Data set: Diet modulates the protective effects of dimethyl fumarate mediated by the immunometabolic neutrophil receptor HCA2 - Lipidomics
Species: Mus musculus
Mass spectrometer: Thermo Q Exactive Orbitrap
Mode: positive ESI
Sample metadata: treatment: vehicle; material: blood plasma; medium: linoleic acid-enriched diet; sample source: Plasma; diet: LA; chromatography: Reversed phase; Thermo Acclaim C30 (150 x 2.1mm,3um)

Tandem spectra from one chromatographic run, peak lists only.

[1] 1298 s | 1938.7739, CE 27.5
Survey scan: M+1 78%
m_z = [133.1018, 135.1173, 147.1173, 149.1330, 161.1331, 175.1488, 179.1802, 189.1645, 203.1802, 215.1801, 219.2113, 233.2269, 243.2114, 247.2425, 257.2274, 259.2429, 273.2582, 287.2746, 369.3529, 370.3561]
h = [24, 72, 93, 44, 109, 53, 21, 34, 38, 34, 23, 35, 62, 23, 34, 40, 22, 38, 1000, 156]

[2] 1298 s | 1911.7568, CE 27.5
m_z = [133.1015, 135.1173, 147.1174, 149.1330, 161.1331, 175.1488, 189.1646, 203.1804, 215.1802, 229.1962, 233.2269, 243.2115, 247.2428, 257.2270, 259.2431, 273.2577, 287.2747, 369.3529, 370.3561]
h = [22, 69, 99, 39, 108, 52, 40, 31, 35, 28, 36, 55, 21, 32, 35, 23, 34, 1000, 151]

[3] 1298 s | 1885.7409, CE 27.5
m_z = [135.1173, 147.1173, 149.1333, 161.1331, 175.1488, 189.1645, 203.1801, 215.1801, 217.1957, 219.2114, 229.1962, 233.2273, 243.2118, 247.2433, 257.2274, 259.2428, 273.2589, 287.2750, 369.3529, 370.3562]
h = [69, 89, 40, 109, 51, 34, 35, 40, 20, 24, 30, 30, 52, 26, 37, 43, 21, 35, 1000, 150]

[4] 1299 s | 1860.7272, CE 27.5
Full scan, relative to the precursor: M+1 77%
m_z = [135.1173, 147.1174, 149.1333, 161.1331, 175.1486, 189.1640, 201.1643, 203.1806, 215.1796, 219.2109, 229.1951, 233.2272, 243.2115, 247.2426, 257.2269, 259.2431, 273.2589, 287.2750, 369.3528, 370.3558]
h = [59, 100, 35, 99, 51, 28, 22, 37, 25, 23, 30, 38, 67, 24, 29, 29, 21, 47, 1000, 175]

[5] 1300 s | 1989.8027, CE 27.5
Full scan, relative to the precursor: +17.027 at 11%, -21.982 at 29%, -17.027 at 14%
m_z = [147.1173, 149.1329, 161.1331, 175.1487, 189.1644, 203.1801, 215.1799, 217.1959, 229.1959, 233.2271, 243.2116, 247.2437, 257.2267, 259.2430, 287.2739, 369.3528, 370.3562]
h = [94, 37, 103, 40, 38, 29, 40, 25, 28, 37, 58, 21, 34, 38, 30, 1000, 139]

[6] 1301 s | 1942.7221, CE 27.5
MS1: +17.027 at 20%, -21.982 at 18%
m_z = [135.1171, 147.1175, 148.1207, 149.1325, 161.1332, 199.5600, 223.0101, 239.6216, 240.3285, 303.2294, 304.2331, 329.2464, 330.2522, 349.5427, 369.3524, 370.3569, 371.3623, 671.5760, 671.6841, 672.5786, 697.5916, 698.5948]
h = [47, 25, 23, 31, 31, 25, 24, 26, 24, 235, 30, 405, 62, 25, 287, 185, 75, 805, 40, 224, 1000, 251]

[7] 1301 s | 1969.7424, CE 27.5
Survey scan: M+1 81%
m_z = [135.1170, 147.1172, 149.1329, 161.1320, 175.1485, 201.1641, 259.2465, 303.2305, 329.2458, 330.2492, 369.3521, 370.3556, 371.3613, 609.3964, 671.5768, 672.5779, 697.5915, 698.5967, 709.1198, 747.3550, 878.2458, 1220.5563]
h = [27, 34, 27, 45, 26, 28, 25, 259, 429, 39, 234, 163, 70, 25, 789, 156, 1000, 276, 29, 29, 27, 37]

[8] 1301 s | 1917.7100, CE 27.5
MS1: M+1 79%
m_z = [149.1316, 161.1324, 175.4754, 182.8791, 200.2676, 219.2295, 244.2134, 303.2300, 304.2331, 329.2455, 343.2859, 369.3512, 370.3563, 371.3623, 372.3661, 646.5669, 671.5773, 672.5792, 697.5924, 698.5971, 820.0313, 1333.4904]
h = [33, 46, 27, 27, 27, 29, 35, 322, 58, 136, 32, 229, 150, 60, 35, 47, 1000, 328, 346, 84, 41, 48]

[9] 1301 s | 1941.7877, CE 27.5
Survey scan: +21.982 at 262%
m_z = [135.1173, 147.1172, 148.1203, 149.1324, 161.1330, 162.1359, 175.1484, 189.1633, 203.1806, 215.1803, 219.2110, 233.2277, 243.2113, 244.2153, 247.2419, 257.2270, 259.2436, 287.2737, 369.3529, 370.3562, 371.3607, 1012.3008]
h = [89, 136, 37, 64, 145, 38, 78, 51, 45, 45, 34, 46, 63, 29, 32, 38, 42, 47, 1000, 571, 146, 26]

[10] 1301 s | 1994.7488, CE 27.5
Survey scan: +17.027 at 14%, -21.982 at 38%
m_z = [147.1173, 149.1331, 161.1330, 162.1365, 163.1481, 175.1492, 201.1629, 202.4499, 225.4350, 243.2119, 260.8939, 273.2590, 303.2306, 329.2461, 369.3526, 370.3558, 371.3574, 460.2604, 475.2102, 671.5778, 672.5957, 697.5920]
h = [93, 36, 107, 40, 23, 43, 22, 26, 27, 42, 27, 63, 147, 314, 628, 434, 142, 29, 38, 547, 43, 1000]

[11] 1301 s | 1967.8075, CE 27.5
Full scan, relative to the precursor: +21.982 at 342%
m_z = [135.1172, 147.1171, 148.1203, 149.1329, 161.1330, 162.1356, 175.1487, 189.1648, 203.1799, 205.1947, 215.1807, 229.1956, 233.2274, 243.2117, 244.2129, 257.2276, 259.2428, 287.2743, 369.3526, 370.3559, 371.3593, 1597.1193]
h = [97, 134, 35, 49, 137, 31, 77, 32, 44, 28, 46, 34, 42, 72, 30, 55, 57, 43, 1000, 540, 93, 30]

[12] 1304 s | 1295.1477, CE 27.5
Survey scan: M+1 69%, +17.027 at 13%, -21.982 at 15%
m_z = [91.9498, 161.1329, 175.1491, 219.8399, 250.8379, 303.2307, 304.2360, 329.2459, 330.2496, 369.3530, 370.3557, 371.3593, 671.5746, 672.5798, 697.5911, 698.5941]
h = [301, 77, 53, 61, 53, 366, 58, 711, 250, 180, 156, 60, 428, 452, 1000, 976]

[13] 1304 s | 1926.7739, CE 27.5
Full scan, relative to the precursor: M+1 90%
m_z = [135.1166, 147.1175, 149.1325, 161.1334, 163.1488, 175.1485, 203.1794, 205.1946, 215.1799, 219.2120, 229.1956, 233.2282, 243.2116, 259.2429, 273.2588, 287.2746, 369.3528, 370.3569, 565.0936, 807.9799, 1543.6411, 1843.4272]
h = [80, 100, 31, 99, 26, 47, 24, 26, 34, 29, 34, 28, 80, 51, 27, 48, 1000, 136, 28, 27, 27, 27]

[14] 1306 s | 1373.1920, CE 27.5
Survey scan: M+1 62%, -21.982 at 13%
m_z = [97.1177, 129.8359, 147.1184, 149.1337, 175.1487, 329.2460, 330.2488, 369.3519, 370.3567, 371.3615, 408.3676, 644.9067, 697.5914, 698.4783, 698.5955, 704.9037]
h = [36, 30, 32, 34, 41, 859, 205, 126, 39, 43, 37, 39, 1000, 53, 944, 37]

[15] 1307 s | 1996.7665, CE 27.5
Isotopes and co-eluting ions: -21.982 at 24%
m_z = [139.0209, 211.4461, 253.7464, 303.2302, 329.2451, 369.3523, 370.3562, 389.3174, 393.4347, 671.5830, 672.5823, 697.5920, 698.5901, 699.6092, 814.7764, 1720.2413]
h = [56, 80, 85, 292, 542, 209, 117, 101, 97, 651, 227, 1000, 456, 125, 92, 132]

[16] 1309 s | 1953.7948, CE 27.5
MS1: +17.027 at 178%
m_z = [135.1174, 147.1175, 149.1328, 161.1331, 175.1487, 179.1792, 189.1636, 201.1640, 203.1801, 205.1951, 215.1794, 219.2108, 229.1965, 233.2276, 243.2126, 257.2266, 259.2438, 287.2751, 369.3529, 370.3561, 371.3602, 673.5958]
h = [84, 129, 37, 146, 105, 28, 47, 28, 42, 29, 38, 27, 25, 47, 78, 29, 43, 36, 1000, 509, 102, 29]

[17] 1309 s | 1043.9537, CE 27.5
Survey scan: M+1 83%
m_z = [91.9478, 91.9539, 135.1174, 147.1172, 161.1329, 175.1491, 369.3542, 613.0665]
h = [644, 1000, 568, 533, 366, 313, 684, 326]

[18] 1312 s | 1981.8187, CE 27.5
m_z = [147.1173, 148.1205, 149.1330, 161.1331, 162.1365, 175.1486, 189.1642, 215.1799, 233.2274, 243.2115, 244.2152, 257.2270, 259.2426, 287.2740, 305.2459, 312.2901, 369.3527, 370.3560, 371.3593, 372.3622, 673.5919, 680.6353]
h = [189, 68, 67, 187, 67, 80, 65, 62, 53, 80, 62, 45, 49, 50, 129, 48, 1000, 956, 369, 67, 381, 166]

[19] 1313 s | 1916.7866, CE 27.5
m_z = [135.1171, 137.4586, 147.1174, 149.1332, 161.1327, 189.1684, 214.1678, 216.3081, 229.1962, 235.1439, 243.2110, 249.2963, 267.6511, 369.3527, 369.3962, 370.3571, 370.6756, 602.8726, 985.5959, 1571.7627, 1790.9926]
h = [86, 43, 126, 53, 52, 44, 58, 50, 68, 67, 73, 54, 53, 1000, 64, 156, 59, 77, 100, 95, 96]

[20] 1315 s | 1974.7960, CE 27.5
m_z = [147.1174, 148.1205, 149.1334, 161.1331, 162.1364, 175.1485, 176.1521, 189.1644, 203.1804, 215.1800, 229.1961, 233.2269, 243.2111, 259.2433, 260.2455, 287.2752, 305.2461, 369.3527, 370.3560, 371.3592, 372.3630, 673.5914]
h = [176, 53, 58, 170, 60, 89, 42, 50, 53, 61, 38, 44, 86, 49, 40, 48, 207, 1000, 907, 341, 63, 655]

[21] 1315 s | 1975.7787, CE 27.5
m_z = [147.1175, 149.1333, 161.1332, 175.1488, 203.1793, 215.1793, 243.2114, 257.2256, 259.2422, 305.2459, 306.2489, 369.3527, 370.3559, 371.3595, 372.3620, 673.5917, 674.5946]
h = [57, 31, 75, 28, 23, 20, 44, 24, 26, 370, 28, 426, 199, 84, 26, 1000, 234]

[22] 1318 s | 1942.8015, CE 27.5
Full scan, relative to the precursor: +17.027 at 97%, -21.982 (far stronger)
m_z = [135.1171, 147.1174, 149.1334, 161.1335, 163.1495, 165.1640, 175.1486, 203.1806, 209.4752, 215.1801, 233.0471, 233.2277, 243.2108, 243.3871, 257.2262, 259.2431, 273.2611, 287.2757, 350.6904, 369.3525, 370.3593, 391.3397]
h = [82, 122, 30, 71, 21, 38, 49, 43, 21, 26, 24, 33, 37, 20, 31, 39, 27, 51, 22, 1000, 65, 27]

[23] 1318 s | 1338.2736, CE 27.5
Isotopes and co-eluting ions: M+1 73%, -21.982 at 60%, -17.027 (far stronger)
m_z = [109.0836, 312.2883, 337.1294, 382.9058, 445.3727, 680.6315, 756.8710]
h = [250, 441, 311, 284, 336, 1000, 337]

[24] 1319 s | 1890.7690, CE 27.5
m_z = [135.1175, 147.1173, 151.1487, 161.1320, 168.1926, 175.1481, 237.5090, 243.2128, 253.8027, 257.2264, 259.2426, 304.9755, 316.9810, 369.3522, 370.3561, 483.6948, 511.8670, 545.4854, 675.0721, 863.7567, 1135.2686, 1669.2239]
h = [48, 88, 33, 73, 39, 44, 47, 79, 38, 46, 45, 48, 46, 1000, 97, 55, 58, 55, 57, 65, 60, 75]

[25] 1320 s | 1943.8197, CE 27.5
m_z = [135.1173, 147.1173, 149.1330, 161.1330, 175.1488, 189.1643, 203.1800, 215.1800, 219.2115, 229.1958, 233.2271, 243.2115, 247.2424, 257.2271, 259.2429, 273.2583, 287.2741, 369.3528, 370.3558]
h = [63, 104, 40, 105, 55, 35, 37, 39, 22, 26, 40, 64, 25, 36, 43, 25, 41, 1000, 139]

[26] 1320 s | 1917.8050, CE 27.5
m_z = [133.1016, 135.1173, 147.1173, 149.1330, 161.1330, 175.1487, 189.1644, 203.1800, 215.1800, 217.1958, 219.2114, 229.1960, 233.2270, 243.2114, 247.2428, 257.2270, 259.2427, 273.2585, 287.2737, 369.3528, 370.3559]
h = [21, 67, 107, 37, 109, 57, 38, 37, 41, 20, 21, 24, 38, 62, 23, 36, 43, 24, 34, 1000, 154]

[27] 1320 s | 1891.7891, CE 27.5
m_z = [133.1015, 135.1172, 147.1173, 149.1329, 161.1330, 175.1487, 189.1644, 203.1801, 215.1799, 217.1956, 229.1957, 233.2270, 243.2115, 247.2426, 257.2272, 259.2426, 273.2586, 287.2742, 369.3528, 370.3560]
h = [21, 67, 105, 38, 101, 55, 38, 34, 37, 22, 25, 40, 60, 26, 34, 38, 23, 36, 1000, 150]

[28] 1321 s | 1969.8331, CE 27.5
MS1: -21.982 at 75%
m_z = [147.1173, 149.1330, 161.1330, 175.1488, 179.1800, 189.1648, 201.1639, 203.1800, 215.1800, 217.1955, 219.2116, 229.1955, 233.2271, 243.2116, 247.2433, 257.2265, 259.2430, 273.2572, 287.2740, 369.3527, 370.3560]
h = [101, 45, 112, 53, 21, 34, 21, 39, 41, 22, 20, 27, 37, 70, 24, 30, 39, 21, 37, 1000, 143]

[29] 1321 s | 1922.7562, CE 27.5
m_z = [135.1164, 147.1174, 161.1328, 279.2302, 305.2460, 306.2497, 369.3528, 370.3559, 371.3593, 647.5765, 648.5806, 673.5917, 674.5950, 688.6016]
h = [20, 34, 35, 126, 384, 36, 194, 126, 47, 238, 67, 1000, 289, 27]

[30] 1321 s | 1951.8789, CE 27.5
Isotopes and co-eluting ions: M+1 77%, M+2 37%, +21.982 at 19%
m_z = [135.1173, 147.1173, 149.1330, 161.1331, 175.1488, 189.1645, 203.1801, 215.1806, 229.1960, 233.2269, 243.2115, 247.2426, 257.2268, 259.2430, 287.2743, 305.2460, 306.2491, 369.3528, 370.3560, 673.5917, 674.5955, 675.5997]
h = [65, 104, 43, 116, 60, 37, 43, 35, 27, 38, 65, 27, 30, 50, 38, 142, 63, 1000, 180, 269, 278, 141]

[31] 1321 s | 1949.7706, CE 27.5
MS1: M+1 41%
m_z = [147.1174, 161.1330, 175.1478, 279.2301, 305.2459, 306.2487, 369.3526, 370.3560, 371.3600, 647.5768, 673.5920, 674.5954]
h = [33, 28, 22, 25, 366, 40, 199, 107, 45, 45, 1000, 295]

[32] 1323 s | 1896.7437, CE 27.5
m_z = [147.1167, 161.1328, 243.2104, 279.2303, 280.2335, 320.2569, 369.3525, 370.3564, 371.3581, 647.5760, 648.5796, 688.6015, 689.6068]
h = [46, 43, 26, 545, 48, 26, 152, 96, 30, 1000, 301, 104, 41]

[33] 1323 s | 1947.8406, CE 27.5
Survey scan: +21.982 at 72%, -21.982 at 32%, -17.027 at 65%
m_z = [135.1172, 147.1173, 148.1204, 149.1331, 161.1330, 175.1490, 189.1644, 203.1808, 215.1805, 219.2117, 229.1966, 233.2283, 243.2113, 247.2433, 257.2278, 287.2753, 369.3525, 370.3559, 371.3612, 397.3858, 671.5810, 673.5938]
h = [110, 149, 35, 80, 143, 86, 49, 50, 44, 34, 36, 42, 81, 37, 41, 47, 1000, 609, 183, 40, 75, 39]

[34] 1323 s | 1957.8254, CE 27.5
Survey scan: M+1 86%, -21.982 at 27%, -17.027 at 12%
m_z = [135.1168, 147.1166, 149.1325, 161.1324, 175.1479, 189.1637, 243.2114, 305.2458, 306.2484, 312.2896, 369.3524, 370.3556, 383.3669, 673.5928, 674.5956, 675.6030, 680.6342, 681.6395, 682.6441, 694.6834, 1120.9279, 1608.4689]
h = [91, 130, 53, 136, 73, 50, 71, 207, 59, 185, 1000, 72, 103, 481, 301, 60, 455, 268, 53, 48, 55, 61]

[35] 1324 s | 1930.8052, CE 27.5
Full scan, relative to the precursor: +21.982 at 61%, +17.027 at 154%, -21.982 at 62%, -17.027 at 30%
m_z = [194.3684, 221.8123, 233.5224, 246.3506, 279.2301, 312.0077, 312.2896, 329.0993, 350.6987, 369.3526, 370.3557, 647.5744, 648.5834, 678.9389, 679.6383, 680.6366, 681.6443, 683.8062, 750.6147, 845.6504, 850.9218, 1096.3896]
h = [37, 47, 45, 50, 74, 49, 381, 58, 51, 419, 75, 276, 73, 74, 79, 1000, 260, 55, 66, 60, 58, 68]

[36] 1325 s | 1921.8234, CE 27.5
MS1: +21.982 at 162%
m_z = [135.1171, 137.1326, 147.1175, 149.1326, 161.1333, 163.1493, 175.1489, 189.1641, 203.1800, 215.1801, 217.1964, 229.1960, 233.2267, 243.2108, 247.2429, 259.2427, 287.2753, 369.3528, 370.3558, 371.3607, 671.5736, 673.5953]
h = [83, 31, 149, 67, 149, 31, 54, 57, 49, 33, 31, 32, 50, 75, 34, 47, 47, 1000, 583, 165, 72, 44]

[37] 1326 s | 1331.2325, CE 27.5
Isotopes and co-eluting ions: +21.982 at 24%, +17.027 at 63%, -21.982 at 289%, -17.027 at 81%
m_z = [91.9495, 133.0391, 137.9009, 161.1334, 305.2462, 312.2904, 369.3535, 370.3579, 405.9192, 645.9858, 673.5917, 680.6411, 1227.6051]
h = [543, 189, 231, 357, 583, 314, 994, 273, 194, 205, 1000, 884, 252]

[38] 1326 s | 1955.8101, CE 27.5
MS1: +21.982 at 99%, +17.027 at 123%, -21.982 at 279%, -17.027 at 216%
m_z = [134.3350, 135.1167, 161.1332, 169.6245, 178.5426, 363.1763, 369.3534, 370.3569, 597.2051, 673.5934, 675.6002, 676.6165, 677.6196, 680.6367, 1045.7511, 1074.7137, 1172.9373, 1215.7343, 1239.1014, 1421.3783, 1624.2815]
h = [141, 148, 251, 154, 188, 237, 968, 453, 313, 825, 364, 293, 278, 1000, 329, 289, 366, 310, 278, 348, 320]

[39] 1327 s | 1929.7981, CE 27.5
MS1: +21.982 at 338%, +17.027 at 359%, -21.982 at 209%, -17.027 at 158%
m_z = [149.1799, 154.7728, 239.3786, 249.2015, 279.2286, 282.0860, 293.7620, 299.2074, 358.9592, 369.3537, 370.3581, 384.9388, 673.4244, 676.3434, 680.6349, 1467.6552, 1513.8031]
h = [152, 152, 192, 200, 222, 201, 217, 218, 295, 1000, 248, 225, 255, 298, 699, 320, 371]

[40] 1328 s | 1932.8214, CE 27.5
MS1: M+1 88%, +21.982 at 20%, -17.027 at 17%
m_z = [135.1169, 147.1175, 149.1333, 161.1331, 175.1487, 189.1653, 215.1797, 217.1970, 229.1976, 233.2261, 243.2123, 257.2268, 259.2433, 369.3529, 370.3566, 680.6374, 690.2819, 925.1188, 1222.0505, 1222.3313, 1280.5682, 1288.5651]
h = [61, 98, 28, 96, 62, 32, 43, 30, 24, 52, 37, 35, 33, 1000, 183, 44, 30, 29, 34, 40, 38, 39]

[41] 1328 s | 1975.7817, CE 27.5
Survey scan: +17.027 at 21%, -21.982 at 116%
m_z = [161.1329, 161.6633, 172.1824, 187.6695, 250.3662, 305.2468, 369.3531, 370.3553, 407.9805, 626.2226, 671.5799, 673.5897, 674.5967, 675.6110, 909.7336]
h = [99, 76, 76, 77, 91, 299, 333, 106, 126, 136, 131, 1000, 416, 139, 138]

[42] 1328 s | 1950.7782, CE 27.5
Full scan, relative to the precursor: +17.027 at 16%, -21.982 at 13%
m_z = [135.9013, 147.1172, 177.3825, 279.2309, 305.2457, 306.2493, 364.5905, 369.3533, 370.3583, 371.3622, 588.8169, 673.5919, 674.5972, 675.6064, 804.1738, 895.3049]
h = [30, 56, 36, 42, 384, 87, 45, 326, 105, 63, 54, 1000, 573, 136, 58, 63]

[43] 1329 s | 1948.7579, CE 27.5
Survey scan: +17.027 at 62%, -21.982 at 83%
m_z = [135.1165, 136.0877, 147.1165, 149.1324, 160.7670, 161.1329, 175.1488, 233.2270, 253.4621, 257.2280, 282.9271, 303.2292, 303.5864, 305.2465, 369.3531, 370.3562, 371.3643, 611.3855, 671.5764, 672.5772, 673.5929, 1620.0591]
h = [88, 56, 98, 113, 57, 138, 81, 101, 68, 82, 71, 121, 69, 276, 1000, 446, 131, 83, 205, 97, 759, 105]

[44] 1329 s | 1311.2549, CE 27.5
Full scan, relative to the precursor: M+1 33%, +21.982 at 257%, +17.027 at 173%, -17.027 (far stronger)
m_z = [91.9496, 91.9558, 109.1020, 267.0184, 354.7578, 369.3524, 370.3571, 672.5728, 1222.0916]
h = [1000, 329, 198, 179, 162, 498, 390, 304, 229]

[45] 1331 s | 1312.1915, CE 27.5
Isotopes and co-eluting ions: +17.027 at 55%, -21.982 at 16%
m_z = [91.9527, 121.8906, 166.1074, 202.9686, 305.2455, 348.7927, 369.3517, 673.5895, 1088.9226, 1297.0645]
h = [405, 120, 103, 93, 576, 105, 151, 1000, 114, 109]

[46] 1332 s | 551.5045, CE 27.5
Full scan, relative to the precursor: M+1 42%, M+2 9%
m_z = [57.0681, 57.0704, 67.0547, 69.0702, 71.0859, 72.0898, 81.0702, 83.0858, 85.1013, 91.9481, 91.9543, 95.0861, 97.1016, 109.1017, 111.1171, 123.1171, 206.7573, 239.2379, 532.6406, 551.4987]
h = [124, 892, 161, 258, 1000, 94, 382, 412, 490, 217, 448, 753, 283, 416, 159, 257, 104, 205, 116, 764]

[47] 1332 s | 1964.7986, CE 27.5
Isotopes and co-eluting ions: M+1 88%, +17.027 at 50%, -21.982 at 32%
m_z = [136.2171, 164.8652, 263.3422, 272.0003, 282.9085, 305.2455, 369.3529, 413.6949, 673.5903, 1138.5066]
h = [195, 223, 280, 294, 326, 566, 1000, 346, 841, 387]

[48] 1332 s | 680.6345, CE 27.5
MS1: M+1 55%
m_z = [53.6091, 67.2831, 69.5239, 73.9486, 91.9514, 105.9270, 111.1898, 192.4521, 229.4831]
h = [118, 120, 138, 132, 1000, 146, 141, 149, 155]

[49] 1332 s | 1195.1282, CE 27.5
m_z = [91.9476, 91.9538, 95.0857, 106.9107, 109.1018, 121.1024, 149.1328, 194.0705, 232.9916, 250.2715, 492.3532, 648.3260]
h = [615, 1000, 772, 276, 556, 409, 443, 344, 304, 326, 343, 404]

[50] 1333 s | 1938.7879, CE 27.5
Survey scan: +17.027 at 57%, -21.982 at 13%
m_z = [181.7973, 189.7650, 242.9131, 309.7251, 674.5710, 683.7499, 697.5618, 1885.4729]
h = [432, 437, 520, 610, 691, 715, 757, 1000]

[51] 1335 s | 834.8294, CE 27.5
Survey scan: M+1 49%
m_z = [83.0856, 91.9523, 96.9949, 230.2074, 309.2746, 485.1004, 539.0891, 634.4624, 668.6243, 689.6264]
h = [382, 1000, 496, 387, 424, 432, 421, 441, 477, 446]

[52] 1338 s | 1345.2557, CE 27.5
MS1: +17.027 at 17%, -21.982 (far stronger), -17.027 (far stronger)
m_z = [95.9446, 110.1001, 161.1324, 352.6938, 369.3528, 370.3570, 501.3441, 775.8542, 1185.1125]
h = [110, 100, 129, 144, 1000, 283, 157, 144, 165]

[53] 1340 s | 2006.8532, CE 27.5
m_z = [139.8005, 170.7637, 177.0898, 303.7677, 307.2591, 311.4114, 333.2777, 350.0221, 369.3552, 389.3364, 675.6124, 701.6234, 702.6272]
h = [42, 42, 45, 65, 67, 59, 389, 65, 83, 71, 224, 1000, 209]

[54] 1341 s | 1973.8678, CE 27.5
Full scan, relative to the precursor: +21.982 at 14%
m_z = [140.8247, 143.2413, 147.1169, 161.1323, 163.4510, 175.1480, 189.1633, 195.6281, 206.3033, 215.1801, 233.2279, 243.2114, 257.2237, 291.4672, 307.2851, 369.3528, 370.3561, 482.6469, 528.7189, 626.4532, 1256.4716, 1540.8807]
h = [27, 30, 104, 78, 32, 70, 41, 32, 33, 40, 37, 53, 53, 38, 49, 1000, 117, 51, 60, 51, 73, 57]

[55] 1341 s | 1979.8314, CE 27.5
m_z = [147.1173, 149.1324, 161.1331, 162.1358, 175.1481, 189.1637, 203.1799, 215.1800, 219.2121, 233.2270, 243.2117, 257.2267, 259.2435, 305.2460, 307.2618, 369.3528, 370.3560, 371.3589, 671.5763, 673.5928, 674.5966, 675.6074]
h = [151, 53, 164, 52, 71, 43, 61, 48, 35, 52, 61, 55, 62, 62, 74, 1000, 763, 189, 50, 250, 70, 122]

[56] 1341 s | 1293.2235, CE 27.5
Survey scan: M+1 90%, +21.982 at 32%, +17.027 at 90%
m_z = [91.9497, 147.1171, 175.1483, 369.3538, 564.2115, 610.2214, 660.3798, 1277.0559]
h = [434, 123, 102, 1000, 119, 114, 142, 136]

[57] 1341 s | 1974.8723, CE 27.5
m_z = [147.1167, 149.1326, 161.1332, 175.1482, 201.1638, 203.1796, 215.1803, 217.1963, 233.2277, 243.2108, 257.2259, 259.2415, 287.2738, 360.0729, 369.3527, 370.3555, 439.8370, 582.5596, 672.6157, 751.0667, 1014.8013, 1494.4137]
h = [89, 56, 125, 87, 26, 56, 54, 25, 27, 71, 34, 31, 56, 28, 1000, 201, 27, 27, 27, 31, 31, 40]

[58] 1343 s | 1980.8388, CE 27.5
m_z = [147.1172, 161.1328, 175.1484, 305.2446, 307.2616, 308.2653, 348.2891, 369.3520, 370.3571, 371.3613, 673.5933, 674.5897, 675.6068, 676.6106, 676.7184, 716.6359, 1835.4839, 1897.9174]
h = [25, 33, 21, 33, 453, 52, 23, 209, 51, 32, 69, 71, 1000, 308, 25, 85, 22, 22]

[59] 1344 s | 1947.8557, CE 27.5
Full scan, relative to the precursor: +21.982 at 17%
m_z = [146.7032, 147.1172, 152.4797, 225.0443, 243.2119, 259.4803, 349.3447, 369.3522, 370.3552]
h = [65, 96, 88, 85, 108, 93, 109, 1000, 181]

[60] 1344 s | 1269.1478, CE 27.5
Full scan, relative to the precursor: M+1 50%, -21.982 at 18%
m_z = [91.9496, 108.0068, 129.0039, 136.0772, 370.3568, 471.2289, 507.2211, 535.3915, 994.6411, 1269.1394]
h = [1000, 156, 169, 193, 232, 231, 204, 202, 259, 374]
